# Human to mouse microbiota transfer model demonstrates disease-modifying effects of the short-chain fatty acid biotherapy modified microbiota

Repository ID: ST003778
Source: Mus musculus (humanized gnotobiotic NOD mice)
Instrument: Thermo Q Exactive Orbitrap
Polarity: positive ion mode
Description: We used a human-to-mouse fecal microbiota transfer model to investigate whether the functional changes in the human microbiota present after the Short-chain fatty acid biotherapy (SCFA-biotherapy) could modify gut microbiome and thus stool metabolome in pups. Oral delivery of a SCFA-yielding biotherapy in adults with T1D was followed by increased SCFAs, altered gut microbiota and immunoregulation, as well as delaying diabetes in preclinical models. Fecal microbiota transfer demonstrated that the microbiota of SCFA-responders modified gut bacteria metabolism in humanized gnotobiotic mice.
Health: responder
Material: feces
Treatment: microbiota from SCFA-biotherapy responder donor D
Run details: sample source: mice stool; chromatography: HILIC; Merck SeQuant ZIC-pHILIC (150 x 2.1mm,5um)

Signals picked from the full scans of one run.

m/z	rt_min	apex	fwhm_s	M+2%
339.253	3.99	3.1e6	80	-
445.289	3.99	2.3e6	24	-
412.270	3.99	2.0e6	47	-
570.358	3.99	2.0e6	42	-
408.312	3.99	1.6e6	41	-
696.436	3.99	1.5e6	34	-
740.463	3.99	1.4e6	28	-
476.275	3.99	1.3e6	49	-
614.887	3.99	1.3e6	28	-
484.268	4.00	2.7e6	32	-
271.227	4.00	2.4e6	33	-
289.238	4.00	2.1e6	20	-
253.217	4.00	1.7e6	34	-
482.324	4.00	1.5e6	50	-
209.165	4.00	1.4e6	23	-
335.222	4.00	1.3e6	76	-
517.332	4.00	1.1e6	27	-
448.246	4.00	1.1e6	9	-
503.288	4.02	1.4e6	38	-
481.313	4.02	1.3e6	44	-
233.132	4.02	1.2e6	22	-
363.195	4.04	3.0e6	27	-
586.295	4.04	2.6e6	46	-
784.489	4.04	1.2e6	33	-
344.256	4.05	1.9e6	28	-
608.386	4.05	1.6e6	24	-
264.181	4.05	1.4e6	21	-
429.206	4.05	1.4e6	51	-
544.342	4.05	1.3e6	46	-
533.296	4.07	5.6e6	26	-
480.309	4.07	5.1e6	47	-
229.144	4.07	5.1e6	46	-
234.149	4.07	4.4e6	41	-
478.256	4.07	3.8e6	39	-
412.179	4.07	3.4e6	38	-
163.133	4.07	3.1e6	17	-
459.382	4.07	1.4e6	71	-
436.244	4.07	1.3e6	13	-
400.179	4.07	1.2e6	61	-
348.275	4.08	5.7e6	36	-
